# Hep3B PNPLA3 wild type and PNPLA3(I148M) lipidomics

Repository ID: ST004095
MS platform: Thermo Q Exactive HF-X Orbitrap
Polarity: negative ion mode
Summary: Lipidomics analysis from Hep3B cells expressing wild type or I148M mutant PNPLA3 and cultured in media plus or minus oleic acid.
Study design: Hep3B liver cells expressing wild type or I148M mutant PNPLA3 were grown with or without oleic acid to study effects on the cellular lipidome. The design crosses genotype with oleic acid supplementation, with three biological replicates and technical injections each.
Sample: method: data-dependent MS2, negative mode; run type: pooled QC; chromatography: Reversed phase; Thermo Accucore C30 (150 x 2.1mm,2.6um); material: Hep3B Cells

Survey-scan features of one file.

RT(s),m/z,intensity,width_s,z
1303,751.755,1.5e4,3,-
1303,763.754,1.4e4,5,-
1304,677.681,8.9e4,3,1
1304,731.623,8.4e4,14,1
1304,719.728,6.3e4,3,1
1304,663.666,6.2e4,3,-
1304,649.650,6.1e4,3,-
1304,1011.870,6.1e4,3,1
1304,241.996,5.7e4,2,-
1304,635.635,5.5e4,3,1
1304,733.744,5.2e4,3,1
1304,498.153,4.6e4,3,1
1304,552.544,3.4e4,3,-
1304,747.760,3.4e4,3,-
1304,739.718,3.2e4,3,-
1304,580.575,2.9e4,3,-
1304,242.994,2.9e4,2,-
1304,383.353,2.8e4,4,-
1304,608.607,2.7e4,3,-
1304,633.656,2.6e4,4,1
1304,627.539,2.5e4,4,-
1304,823.813,2.4e4,3,-
1304,560.443,2.3e4,2,-
1304,398.372,2.3e4,3,-
1304,830.591,2.2e4,3,1
1304,543.499,2.2e4,4,-
1304,759.797,2.2e4,3,-
1304,521.494,2.2e4,4,-
1304,639.574,2.0e4,2,-
1304,683.656,1.9e4,3,-
1304,831.854,1.9e4,3,-
1304,787.828,1.8e4,3,-
1304,721.708,1.8e4,3,-
1304,302.832,1.7e4,5,-
1304,616.505,1.6e4,4,-
1304,723.723,1.6e4,4,-
1304,595.568,1.5e4,2,-
1304,695.636,1.5e4,3,-
1304,819.817,1.5e4,2,-
1304,665.624,1.5e4,3,-
1304,662.690,1.4e4,3,-
1304,776.793,1.4e4,3,-
1304,693.653,1.4e4,4,-
1304,723.668,1.4e4,3,-
1304,571.531,2.3e4,5,-
1304,773.813,2.2e4,4,-
1304,671.565,2.2e4,3,-
1304,776.545,1.7e4,4,-
1304,804.825,1.5e4,4,-
1304,539.485,1.5e4,4,-
1304,717.750,2.1e4,4,1
1304,1030.875,1.5e4,14,-
1305,214.620,2.0e4,4,-
1306,214.614,2.1e4,2,-
1306,300.974,1.5e4,4,-
1308,625.560,1.7e4,3,-
1308,655.571,1.4e4,7,-
1309,743.595,5.6e4,14,-
1309,773.641,1.9e4,10,-
1309,542.468,1.6e4,8,-
1309,532.411,1.5e4,11,-
1309,555.479,4.3e4,10,-
1309,636.638,2.7e4,8,-
1309,721.707,2.2e4,3,-
1309,619.479,2.0e4,3,-
1309,805.579,2.0e4,9,-
1309,640.577,1.7e4,2,-
1309,620.644,1.6e4,6,-
1309,621.476,1.5e4,3,-
1309,511.499,1.4e4,6,-
1309,667.660,1.4e4,7,-
1309,523.509,1.1e5,9,-
1309,747.617,1.0e5,13,-
1309,565.556,1.0e5,8,-
1309,579.572,7.1e4,8,-
1309,511.473,5.2e4,8,-
1309,583.511,3.8e4,9,1
1309,1012.874,3.8e4,8,-
1309,637.593,3.6e4,8,-
1309,594.591,3.6e4,7,-
1309,734.748,3.4e4,8,-
1309,759.796,2.5e4,7,-
1309,627.593,2.5e4,7,-
1309,623.599,2.5e4,8,-
1309,483.469,1.7e4,8,-
1309,539.485,1.7e4,7,-
1309,703.591,1.7e4,4,-
1309,770.714,1.7e4,4,-
1309,777.769,1.6e4,3,-
1310,551.541,9.9e4,8,-
1310,607.604,6.6e4,8,-
1310,621.619,6.5e4,8,1
1310,538.528,5.8e4,8,-
1310,719.728,5.3e4,7,-
1310,706.716,4.6e4,7,-
1310,486.996,4.4e4,7,-
1310,541.465,4.1e4,7,-
1310,1123.935,3.9e4,7,1
1310,817.838,3.1e4,8,-
1310,744.598,3.0e4,11,-
1310,633.655,2.8e4,8,-
1310,804.826,2.6e4,7,-
1310,554.505,2.6e4,9,-
1310,711.687,2.5e4,8,-
1310,707.692,2.5e4,9,1
1310,727.648,2.3e4,17,-
1310,791.785,2.3e4,8,1
1310,728.602,2.2e4,8,-
1310,525.489,2.0e4,8,-
1310,797.743,2.0e4,11,-
1310,749.739,1.9e4,9,-
1310,441.394,1.9e4,6,-
1310,695.637,1.8e4,9,-
1310,605.588,1.8e4,8,-
1310,704.737,1.7e4,9,-
1310,630.557,1.7e4,3,-
1310,717.715,1.6e4,8,-
1310,639.629,1.5e4,3,-
1310,298.957,1.5e4,3,-
1310,740.723,1.4e4,4,-
1310,213.113,1.4e4,5,-
1310,691.697,8.0e4,7,1
1310,649.650,6.3e4,8,-
1310,311.168,5.8e4,41,-
1310,663.666,5.6e4,7,-
1310,597.528,3.0e4,8,1
1310,569.497,2.8e4,9,-
1310,610.564,2.8e4,9,-
1310,695.692,2.8e4,3,-
1310,776.794,2.6e4,7,-
1310,795.781,2.5e4,7,1
1310,790.810,2.3e4,7,-
1310,823.813,2.3e4,9,-
1310,655.625,2.1e4,6,1
1310,667.605,2.1e4,10,-
1310,567.516,1.9e4,3,-
1310,348.954,1.9e4,4,-
1311,747.759,4.2e4,8,1
1311,214.617,4.0e4,4,-
1311,661.687,3.3e4,7,1
1311,735.723,2.7e4,8,-
1311,619.640,2.5e4,4,-
1311,690.721,2.3e4,8,-
1311,779.786,1.9e4,8,-
1311,746.784,1.7e4,7,-
1311,768.754,1.7e4,9,-
1311,819.817,1.6e4,3,-
1311,797.603,1.5e4,5,-
1311,635.635,5.5e4,8,-
1311,524.513,4.5e4,9,-
1311,455.410,4.2e4,9,-
1311,761.775,4.2e4,8,-
1311,689.718,3.1e4,8,-
1311,647.671,3.0e4,8,1
1311,739.718,3.0e4,8,-
1311,741.680,2.6e4,6,1
1311,787.828,2.4e4,7,-
1311,651.630,2.3e4,8,-
1311,801.844,2.2e4,10,-
1311,769.711,2.1e4,8,-
1311,807.816,1.9e4,7,-
1311,665.626,1.9e4,6,-
1311,774.815,1.8e4,3,-
1311,818.842,1.8e4,7,-
1311,267.010,1.7e4,10,-
1311,907.907,1.6e4,4,-
1311,567.561,1.4e4,3,-
1311,593.588,7.4e4,8,-
1311,498.153,3.7e4,8,-
1311,539.505,3.3e4,8,-
1311,1097.919,3.3e4,7,1
1311,757.646,3.2e4,9,-
1311,571.531,2.9e4,7,-
1311,302.828,2.5e4,7,-
1311,605.624,2.4e4,6,-
1311,486.003,2.3e4,8,-
1311,543.445,2.1e4,6,-
1311,751.754,2.0e4,9,-
1311,369.337,1.7e4,11,-
1312,705.713,7.0e4,8,-
1312,242.994,3.6e4,5,-
1312,703.734,3.3e4,8,-
1312,608.607,3.0e4,8,-
1312,763.754,2.6e4,9,1
1312,714.623,2.6e4,10,-
1312,556.483,2.3e4,9,-
1312,595.568,2.1e4,8,-
1312,297.153,1.9e4,17,-
1312,671.565,1.8e4,7,-
1312,535.509,1.7e4,8,-
1312,397.368,7.8e4,8,-
1312,241.996,7.6e4,7,2
1312,559.440,4.6e4,9,-
1312,552.544,3.7e4,9,1
1312,527.449,3.1e4,8,-
1312,599.562,3.1e4,8,-
1312,717.750,3.0e4,8,1
1312,762.779,2.7e4,8,-
1312,679.661,2.5e4,8,-
1312,831.854,2.4e4,9,1
